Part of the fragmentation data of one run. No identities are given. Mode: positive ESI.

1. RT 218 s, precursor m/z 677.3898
87.0436 21
89.0583 68
90.0627 15
133.0851 100
177.1109 45
239.1513 23
265.1572 20
283.1731 18
331.1690 15
349.1861 27
393.2111 19
481.2629 16
666.3788 71
666.8732 25
674.3538 35
674.8712 58
675.3702 46
675.8859 20

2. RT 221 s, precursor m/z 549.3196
89.0595 98
102.0684 16
133.0852 100
144.0785 35
155.0993 12
166.0912 38
175.0995 18
177.1117 54
178.1142 14
188.1043 20
210.1167 50
221.1391 33
232.1280 12
243.1555 13
254.1432 20
276.1592 20
283.1764 18
547.3486 19

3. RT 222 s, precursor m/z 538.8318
87.0428 10
89.0596 100
102.0671 8
111.0728 8
117.0904 8
124.0810 21
131.0701 11
133.0848 85
146.0925 8
149.0192 7
155.1014 18
177.1120 65
193.0534 14
199.1284 23
221.1387 19
243.1481 14
265.1612 14
537.3267 9

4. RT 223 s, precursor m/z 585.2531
87.0471 2
133.0874 2
310.1989 1
419.2226 2
525.1831 1
551.2953 1
566.3615 1
579.3201 2
582.3246 89
582.4070 1
582.4406 1
582.8270 48
582.9022 2
583.0772 2
583.1580 1
583.2585 2
583.3262 19
585.2514 100

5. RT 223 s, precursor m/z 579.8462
89.0594 58
133.0854 78
149.0237 17
177.1107 30
193.0493 100
210.1189 23
221.1414 14
232.1311 14
254.1446 17
276.1565 11
563.2734 58
564.2712 12
568.8539 17
569.3615 12
571.3369 52
571.8351 34
577.3749 15
579.8455 89

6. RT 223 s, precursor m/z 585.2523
89.0577 2
133.0884 3
144.0744 2
177.1106 3
194.0493 3
195.0576 2
255.1145 2
419.2201 2
420.2383 2
457.4886 2
560.3480 2
565.2687 3
579.3362 3
582.3221 87
582.8232 58
583.3242 23
583.3797 2
585.2521 100

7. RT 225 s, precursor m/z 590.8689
80.0544 9
89.0589 65
133.0858 100
134.0902 13
144.0730 9
155.1023 14
166.0917 24
177.1121 58
199.1258 12
210.1169 20
221.1392 30
232.1301 10
243.1522 15
252.1673 10
265.1665 12
582.8425 16
587.8326 8
589.3141 53

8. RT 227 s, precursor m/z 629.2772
89.0595 7
95.0497 2
123.0918 2
133.0857 4
177.1098 2
189.1004 2
193.0462 4
212.1360 2
391.1633 2
576.6582 2
622.8527 3
624.3289 2
625.8902 2
626.3519 88
626.8526 48
627.0073 3
627.3532 35
629.2776 100

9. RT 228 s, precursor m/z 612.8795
89.0608 60
90.0640 24
103.0374 44
133.0849 100
144.0789 17
166.0924 19
175.0939 17
177.1101 46
210.1188 24
221.1404 65
230.1553 22
243.1527 30
244.1551 16
309.1927 29
353.2128 16
609.8469 23
611.3356 70
612.8720 22

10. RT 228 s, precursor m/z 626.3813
89.0591 15
133.0853 25
146.0934 3
155.0982 6
177.1119 19
199.1257 6
221.1385 9
243.1518 5
245.9403 4
265.1628 3
309.1923 3
541.0089 5
622.0273 5
623.0320 100
623.8710 7
624.0359 26
624.3733 5
624.8745 4

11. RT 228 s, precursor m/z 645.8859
89.0593 17
133.0851 33
144.0748 8
166.0925 16
177.1138 33
210.1173 14
221.1382 14
232.1301 8
276.1540 12
287.1801 9
634.8978 13
635.4023 17
637.3776 40
637.8790 21
643.4052 28
643.9042 25
644.0177 22
645.8853 100

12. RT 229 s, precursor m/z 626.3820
87.0429 4
89.0578 8
133.0863 10
177.1107 11
221.1377 7
243.1518 3
245.9356 4
246.9246 3
266.9264 3
287.9468 3
289.9400 4
291.9377 3
541.0090 8
622.0272 6
623.0332 100
623.8723 3
624.0338 25
624.3162 3

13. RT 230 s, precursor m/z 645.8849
87.0419 7
89.0595 42
102.0677 7
133.0855 100
175.0942 8
177.1133 50
193.0488 9
221.1383 13
243.1524 12
309.1929 7
634.8992 10
635.3915 7
637.3694 7
637.8755 6
643.9032 7
644.0123 18
644.3655 7
645.8856 38

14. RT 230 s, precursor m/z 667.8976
89.0593 29
133.0853 81
144.0786 13
149.0252 14
166.0902 37
177.1115 52
193.0474 89
221.1339 17
237.0760 17
265.1623 18
479.2475 14
651.3232 14
656.9188 26
659.3868 53
659.8856 18
665.4255 33
665.9186 16
667.8987 100

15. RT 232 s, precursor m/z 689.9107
89.0615 14
133.0851 64
134.0907 11
155.0994 13
175.1001 15
177.1138 23
203.1321 10
219.1217 14
221.1359 17
229.1203 11
298.1460 15
678.9171 12
681.3945 31
681.8973 14
682.4016 24
687.4375 25
687.9310 23
689.9105 100

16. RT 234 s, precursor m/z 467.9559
80.0517 11
87.0428 33
89.0590 96
102.0678 31
103.0361 18
103.0748 13
124.0817 15
127.1164 12
133.0868 100
146.0933 15
155.0985 24
177.1124 70
199.1240 18
210.1183 19
221.1320 14
239.1493 15
393.2053 12
453.2851 15

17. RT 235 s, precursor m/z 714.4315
83.0490 12
89.0568 9
102.0891 7
123.0786 6
131.0657 9
133.0829 28
144.1014 100
177.1127 12
178.1124 7
221.1382 23
243.1525 9
302.1954 8
331.6619 7
560.3477 10
711.4589 8
711.9105 15
712.4356 15
712.9289 11

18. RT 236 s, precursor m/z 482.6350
80.0547 14
87.0417 16
89.0593 95
102.0678 22
124.0839 33
131.0686 16
133.0851 100
146.0935 31
155.0994 41
166.0920 23
177.1116 73
178.1145 19
199.1255 23
210.1187 19
221.1369 39
226.0926 14
446.2036 14
480.3049 17

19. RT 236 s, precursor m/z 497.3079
80.0540 8
87.0407 9
89.0584 100
102.0665 19
124.0800 17
133.0856 97
146.0938 8
155.0999 29
166.0888 18
168.1053 9
177.1097 44
195.0920 9
199.1277 17
215.1271 9
221.1379 31
232.1297 12
243.1445 9
265.1643 9

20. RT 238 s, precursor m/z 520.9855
80.0540 17
89.0592 100
102.0672 25
124.0794 31
131.0696 7
133.0848 84
134.0870 12
146.0907 9
155.0972 36
164.1062 11
166.0892 12
168.1069 16
177.1115 53
199.1254 20
210.1191 8
221.1369 12
232.1279 10
519.2682 8

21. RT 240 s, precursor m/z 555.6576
89.0591 100
133.0871 76
144.0765 16
155.1023 11
166.0882 34
177.1134 43
188.1054 20
199.1262 12
210.1183 34
221.1383 12
236.1281 15
276.1613 14
294.8382 9
309.1722 15
320.1805 12
548.6647 12
554.0080 17
555.6552 28

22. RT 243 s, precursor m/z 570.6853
80.0531 12
89.0585 100
107.0744 16
124.0815 21
133.0858 83
144.0769 21
146.0943 36
155.1003 29
166.0916 13
177.1125 78
188.1021 34
199.1250 49
221.1385 39
232.1296 14
243.1533 18
254.1412 19
294.8289 16
309.1833 16

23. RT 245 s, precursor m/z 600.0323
80.0544 17
89.0574 93
124.0796 20
133.0873 100
144.0771 24
146.0980 28
177.1086 64
178.1201 14
188.1046 34
199.1264 35
210.1184 38
221.1357 15
300.1937 18
301.8446 17
314.8669 16
331.1991 19
592.3564 14
598.3590 15

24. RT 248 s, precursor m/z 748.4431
83.0488 15
98.0963 4
116.0696 5
116.1073 9
158.1171 100
159.1212 14
284.1848 5
367.0425 3
417.2055 3
436.0404 3
574.3663 5
586.7870 3
588.3314 7
589.3294 4
590.3527 5
603.0920 3
746.4324 18
748.4468 23

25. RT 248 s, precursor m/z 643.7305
87.0431 39
89.0581 49
117.0890 34
133.0839 100
177.1134 57
199.1223 28
210.1187 23
217.1014 24
257.8231 29
355.2646 38
456.2048 28
458.2214 26
467.7976 29
609.0229 26
625.3052 24
638.0470 25
641.3054 28
641.7224 27

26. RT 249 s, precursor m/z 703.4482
83.0487 7
116.1045 11
123.0816 8
127.0751 11
145.0845 7
158.1176 97
159.1210 9
233.1512 6
522.3378 18
540.3555 31
541.3651 10
544.3430 7
558.3055 6
558.3639 100
559.3713 25
560.3785 6
644.0130 7
703.4435 9

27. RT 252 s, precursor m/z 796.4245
122.9827 4
123.0853 9
183.1094 6
238.0838 47
239.0851 6
256.0923 12
289.1757 4
347.2219 4
422.1883 4
602.3062 17
603.3188 4
604.3098 4
620.3178 100
621.3212 42
622.3254 7
638.3298 37
639.3329 10
640.3381 5

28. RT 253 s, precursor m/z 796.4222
98.0957 5
238.0834 80
239.0860 14
245.1892 6
256.0951 28
261.1906 4
271.1697 5
347.2175 5
544.2879 9
602.3111 15
603.3085 9
620.3156 100
621.3274 34
622.3300 10
638.3330 31
639.3306 16
640.3370 6
796.4318 5

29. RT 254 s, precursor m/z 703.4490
83.0485 12
101.0572 7
116.1096 10
123.0818 9
127.0730 9
144.1025 34
158.1169 100
159.1221 7
372.8188 15
508.3282 6
522.3377 7
540.3557 14
541.3568 9
544.3480 17
558.3649 61
559.3700 24
560.3710 8
703.4401 5

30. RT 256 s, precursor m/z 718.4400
83.0481 13
89.0630 11
102.0563 14
115.0728 9
116.1097 18
127.0772 9
144.1005 100
145.1047 19
158.1190 39
233.1506 9
524.3380 10
542.3477 15
558.3692 27
559.3708 15
560.3392 26
561.3497 17
714.7632 9
718.4426 69

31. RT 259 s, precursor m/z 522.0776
80.0525 9
89.0589 11
90.0631 11
133.0887 20
146.0972 10
181.0606 10
221.1380 13
246.0211 10
246.9218 81
247.9201 10
256.1624 9
329.9362 15
331.1907 9
477.2495 9
515.7968 11
519.0426 9
520.2974 13
522.0803 100

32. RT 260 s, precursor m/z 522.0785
80.0544 21
89.0607 33
124.0641 9
124.0796 13
131.0547 10
133.0845 23
146.0932 10
175.1050 9
188.1039 10
235.7744 12
246.9236 80
247.9263 15
283.1798 10
309.7753 9
358.1548 9
484.6795 16
520.2671 11
522.0788 100

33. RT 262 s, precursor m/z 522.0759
133.0872 12
142.0224 7
233.0066 8
234.0719 7
246.8915 8
246.9232 59
295.1412 9
347.0850 8
371.2275 8
414.7285 8
462.2256 8
483.2627 9
503.2552 9
504.3288 10
505.1595 7
519.2650 11
519.3180 14
522.0759 100

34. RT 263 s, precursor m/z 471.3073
109.0978 4
177.1116 7
177.1290 6
212.1624 4
225.1285 6
241.1289 7
247.1756 5
251.1746 5
257.0971 5
266.1310 5
319.2332 6
319.2590 5
355.2651 12
356.2633 5
370.1527 4
373.2718 12
433.3311 6
471.3056 100

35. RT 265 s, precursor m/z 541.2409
80.0564 5
102.0579 4
133.0875 5
144.1057 8
145.1058 9
146.0909 8
156.0779 5
171.0978 6
177.1153 4
279.1539 6
289.1125 5
321.2716 5
465.8090 4
481.2258 17
482.2293 5
509.2257 5
523.2373 16
541.2372 100

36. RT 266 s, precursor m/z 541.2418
102.0586 22
105.0707 12
108.0832 11
124.0806 11
133.0844 27
137.0655 13
144.1042 59
175.0894 10
237.0760 13
237.1457 12
240.1076 10
240.1620 10
258.1835 12
481.2557 11
505.0235 10
522.7062 13
539.2098 11
541.2393 100

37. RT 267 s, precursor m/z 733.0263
100.1107 50
115.0722 5
116.0866 4
116.1074 21
117.1135 6
123.0796 5
127.0727 4
158.1173 100
159.1221 8
177.1133 4
316.2188 9
398.8404 4
556.3340 7
557.3477 5
574.3575 64
575.3641 26
575.7219 4
733.0269 86

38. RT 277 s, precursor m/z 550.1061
83.0903 2
86.0944 2
100.1097 14
133.0847 7
169.1213 2
183.1461 3
246.9211 3
268.1820 2
272.9409 4
395.2279 3
413.2362 7
431.2448 6
493.1926 3
529.1616 2
529.2183 14
530.2166 3
548.0625 2
550.1105 100

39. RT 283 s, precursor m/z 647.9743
89.0567 16
102.0689 11
133.0865 9
156.1079 9
168.1109 8
177.1122 16
199.1242 8
217.9258 11
234.1499 9
250.8074 9
365.1360 9
372.8252 83
388.9000 9
398.2415 11
398.8356 10
631.3203 10
644.9960 8
647.9700 100

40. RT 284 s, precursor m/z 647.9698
102.0686 4
122.1041 5
133.0875 12
177.1099 14
183.1417 6
187.0748 6
190.1235 4
221.1390 10
243.1519 14
333.1389 6
372.8224 49
394.2170 4
395.1743 4
521.0264 4
576.9008 9
577.9314 5
645.2872 6
647.9728 100

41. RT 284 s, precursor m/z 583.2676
134.9276 17
142.9366 35
195.0871 18
210.1175 35
225.0975 26
227.9250 18
243.1587 19
269.1336 26
281.1635 18
286.1173 19
297.1221 100
299.1327 69
437.1955 22
469.2830 23
522.2487 16
558.0062 27
566.2551 22
581.2791 17

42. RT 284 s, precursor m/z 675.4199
89.0610 49
133.0860 55
177.0186 52
177.1171 100
183.0297 47
183.0993 47
183.1354 60
188.1055 49
200.1614 44
246.9796 45
299.1102 44
309.2142 49
310.2034 47
318.1925 44
370.1555 51
380.8876 49
381.0199 45
660.9655 45

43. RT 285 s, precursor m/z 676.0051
89.0606 14
100.1124 13
124.0830 17
133.0843 17
155.0984 6
177.1147 11
183.1452 7
186.0578 6
280.1128 6
284.1915 6
309.1887 7
353.2114 5
372.8249 10
536.8700 7
561.8069 6
562.1017 6
651.4188 7
676.0088 100

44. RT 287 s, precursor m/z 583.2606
89.0616 19
133.0858 33
142.9426 13
237.1121 13
238.1048 20
239.1113 12
254.1010 12
287.1866 12
297.1235 100
298.1278 30
299.1400 29
439.7445 11
441.1719 12
447.2367 13
466.9012 11
472.1697 12
538.2707 13
558.0303 14

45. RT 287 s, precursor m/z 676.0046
86.0960 9
166.0912 4
254.0472 3
288.1680 3
295.6881 4
311.1373 3
315.1379 3
355.2679 9
356.2719 3
372.8223 11
398.8416 4
526.2889 3
573.3479 3
581.8151 4
614.4172 4
645.2284 3
672.9545 3
676.0038 100

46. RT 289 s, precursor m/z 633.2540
131.0679 4
162.0756 5
188.1072 4
225.1068 6
240.1248 7
255.1141 8
269.1297 7
271.1426 9
286.1444 5
287.1428 5
299.1366 39
301.1276 6
327.1334 6
334.1477 5
427.1483 12
428.1459 4
429.2070 6
633.2563 100

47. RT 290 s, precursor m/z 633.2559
89.0592 7
102.0641 5
133.0834 5
155.0998 4
172.0758 5
177.1180 5
196.1097 4
205.0932 4
235.8049 4
256.1134 4
256.9711 4
271.1412 4
299.1383 29
300.1390 4
301.1571 5
427.1489 4
429.1816 5
633.2554 100

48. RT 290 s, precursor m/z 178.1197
84.9557 8
119.0459 17
120.8763 5
178.1217 100

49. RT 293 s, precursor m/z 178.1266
91.0502 8
119.0465 40
120.0429 8
136.9632 7
149.0255 11
155.9721 5
178.1232 100

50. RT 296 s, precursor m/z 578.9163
133.0852 10
182.0843 7
209.1091 8
211.0835 6
211.1224 8
237.1009 10
253.1342 7
265.0479 15
269.1277 20
297.1227 100
372.8221 22
506.2248 6
509.2198 7
531.2288 7
560.9015 6
561.9240 6
565.2427 7
578.9088 8

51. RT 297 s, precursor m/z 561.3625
81.0675 9
126.0888 8
155.0771 9
178.1155 10
236.1044 8
295.9933 9
321.2101 8
367.2094 19
372.1146 7
384.8625 10
475.1235 9
509.0918 7
558.1434 8
558.4130 8
558.8506 14
559.1750 8
559.4247 9
561.3546 100

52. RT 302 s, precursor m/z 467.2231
188.1483 8
241.9906 6
254.2017 10
282.2168 7
287.1566 7
303.0278 6
347.1835 8
349.1583 7
351.3012 8
388.1997 11
403.8943 6
407.2170 7
408.2058 7
409.1859 9
414.1527 8
432.0782 7
465.2638 9
467.2264 100

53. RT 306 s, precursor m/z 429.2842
95.0849 7
134.0744 9
157.1060 7
171.1143 8
180.1085 10
185.0994 8
207.1249 11
229.0946 6
233.1136 6
275.0809 7
277.0655 9
381.4676 9
387.2361 6
391.2783 12
413.3133 11
414.2605 8
427.2493 7
429.2835 100

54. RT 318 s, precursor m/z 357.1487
101.0596 8
134.9422 7
135.0620 7
150.0955 7
178.8668 6
213.9340 7
288.1499 5
297.2005 6
331.1993 6
333.0907 6
336.0231 7
338.2203 17
339.0844 5
339.2523 7
346.7357 8
357.1482 100

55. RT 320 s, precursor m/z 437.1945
167.0296 6
201.1849 10
239.0702 7
261.1248 9
299.0201 7
305.0317 9
349.0637 9
396.1590 7
398.3085 9
405.1604 16
406.1617 14
409.0346 9
412.1294 11
414.1940 7
416.2780 7
427.1653 7
431.0556 8
437.1959 100

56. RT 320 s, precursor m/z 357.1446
79.0527 5
81.0674 6
85.1008 9
129.0759 8
133.0863 5
145.0584 8
160.1208 11
169.0624 7
173.0962 6
240.0454 5
270.2432 5
277.0083 4
295.1638 6
314.1810 4
333.1972 4
336.2772 4
355.2578 5
357.1458 100

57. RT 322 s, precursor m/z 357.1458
99.0814 8
135.1186 9
169.0860 8
310.0360 6
313.1898 6
315.1701 13
318.1705 6
332.1994 21
332.2984 6
341.1607 5
354.1830 6
355.0771 6
357.1453 100

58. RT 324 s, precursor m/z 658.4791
116.0816 8
117.0897 100
118.0937 10
175.1325 58
176.1358 14
233.1475 9
233.1791 29
251.1724 7
276.0776 7
291.2129 12
357.1501 6
367.2677 7
536.1727 8
565.3011 7
597.3019 7
625.2715 9
655.2921 7
656.3087 10

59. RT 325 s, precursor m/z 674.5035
89.0611 20
117.0939 58
125.0961 24
131.0677 19
176.1412 24
185.1360 19
233.1750 30
280.2679 18
357.1458 27
358.1613 32
359.1515 19
397.2379 18
453.1968 18
639.0804 23
640.3464 22
657.4796 25
666.3712 32
674.5118 100

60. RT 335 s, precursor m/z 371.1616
77.0039 8
81.0707 13
92.0565 9
163.1507 7
177.1153 9
185.0322 7
217.0972 6
247.9354 8
271.8003 6
278.0195 7
328.9849 7
329.2165 7
337.2310 7
345.2128 6
346.2106 21
348.9976 9
369.1568 7
371.1629 100

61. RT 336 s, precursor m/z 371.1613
149.1290 7
151.1488 9
159.0137 13
161.1317 6
198.0517 10
205.0666 6
266.2051 7
292.0185 8
307.9893 7
321.1483 10
339.9023 10
348.0029 7
348.7275 7
349.1137 7
352.3017 7
356.3216 6
369.2683 9
371.1633 100

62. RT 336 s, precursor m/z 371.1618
105.0351 5
110.1058 7
133.1033 6
171.0982 8
182.8335 7
223.1455 6
229.0449 6
240.9881 6
258.1097 6
272.8739 5
277.0048 6
314.8604 6
330.1586 6
331.2266 6
348.0153 7
369.2277 6
369.2732 8
371.1636 100

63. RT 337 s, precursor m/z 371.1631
84.0400 7
117.0919 7
129.0509 6
186.0127 6
191.1138 8
201.1811 10
247.9281 10
279.1847 6
285.1770 7
301.1489 7
312.9386 9
324.3376 7
332.3748 9
338.2983 10
346.2158 9
355.0791 17
369.2452 4
371.1628 100

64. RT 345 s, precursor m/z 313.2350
85.0956 9
97.0970 9
136.9340 10
163.1490 8
171.0668 7
203.1836 5
238.1185 7
293.2040 10
297.2462 10
311.1459 6
313.2362 100

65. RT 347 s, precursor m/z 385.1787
109.1018 16
119.0889 7
183.0635 9
201.2080 9
217.1004 7
259.0445 10
266.1211 5
267.2066 11
335.0957 6
342.2188 11
350.0973 8
360.2277 7
381.7258 5
383.2534 9
383.6730 13
385.1765 100

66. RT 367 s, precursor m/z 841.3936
81.0692 8
131.0687 13
133.0992 9
159.1139 8
195.1161 7
280.2322 7
325.1765 7
339.2227 12
385.1766 9
659.3259 11
720.4752 11
778.8271 7
779.3637 12
780.3835 9
781.3658 18
837.3890 7
839.4244 42
841.3820 100

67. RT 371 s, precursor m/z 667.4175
87.0421 20
89.0593 26
127.1531 17
133.0867 74
144.0773 16
155.1008 17
165.0869 14
177.1084 41
194.1085 14
221.1360 47
289.7027 15
291.2343 16
296.8923 18
311.1974 17
451.2202 22
665.4227 19
665.7536 40
667.4076 100

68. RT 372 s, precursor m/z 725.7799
89.0611 25
121.0634 21
131.0699 31
133.0870 88
147.0746 21
166.0884 43
177.1170 49
208.1265 19
221.1368 34
291.2251 20
296.1958 23
313.8638 19
385.1832 30
608.3570 20
671.3816 25
718.4415 24
724.1261 100
725.7729 96

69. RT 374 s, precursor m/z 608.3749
85.0998 36
89.0592 72
102.0665 23
121.0642 18
133.0852 99
166.0911 26
177.1116 69
188.1038 29
221.1375 37
254.1413 25
291.2324 21
311.2007 20
333.2148 21
451.2341 25
602.7041 36
603.0347 21
606.7180 33
608.3705 100

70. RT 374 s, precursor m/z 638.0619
85.0991 27
89.0585 87
121.0647 42
133.0857 87
166.0903 29
177.1107 56
221.1390 39
232.1301 33
243.1512 26
247.2063 37
254.1384 26
291.2298 39
407.2064 39
632.3814 33
632.7185 31
636.0756 28
636.4027 33
638.0609 100

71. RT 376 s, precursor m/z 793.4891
85.0993 5
87.0415 5
89.0599 16
131.0694 4
133.0857 19
175.0963 5
177.1124 12
221.1396 8
243.1519 4
247.2077 10
265.1646 10
291.2352 8
782.9886 4
789.5303 7
790.0253 6
790.9976 66
791.5006 60
793.4774 100

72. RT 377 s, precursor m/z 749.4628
87.0427 8
89.0593 33
117.0927 6
121.0636 8
133.0855 33
155.1008 6
177.1132 16
221.1385 8
243.1521 6
247.2080 12
265.1669 9
291.2295 16
335.2550 7
353.2135 6
407.2012 7
738.4589 10
746.9733 100
747.4741 64

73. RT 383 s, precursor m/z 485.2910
85.0995 25
89.0583 12
91.0535 5
121.0639 7
127.1490 9
133.0845 18
155.0986 6
177.1128 7
210.1116 7
221.1381 6
227.1999 6
241.1370 8
291.2321 4
311.2010 4
411.2307 10
419.2200 5
474.3042 6
485.2915 100

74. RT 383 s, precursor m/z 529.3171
85.0995 5
89.0592 16
127.1493 4
133.0847 9
155.0989 4
177.1138 7
210.1227 9
221.1369 5
254.1431 6
291.2290 9
407.2066 4
455.7661 5
518.3255 7
518.8277 6
519.3337 5
526.8375 6
527.3367 8
529.3149 100

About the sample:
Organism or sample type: Homo sapiens
Acquired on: maXis
Study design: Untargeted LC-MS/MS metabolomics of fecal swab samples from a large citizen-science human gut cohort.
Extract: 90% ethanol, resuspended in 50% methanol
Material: feces
Clinical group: unhealthy (not otherwise specified)
Study: AmericanGut3K dataset
Repository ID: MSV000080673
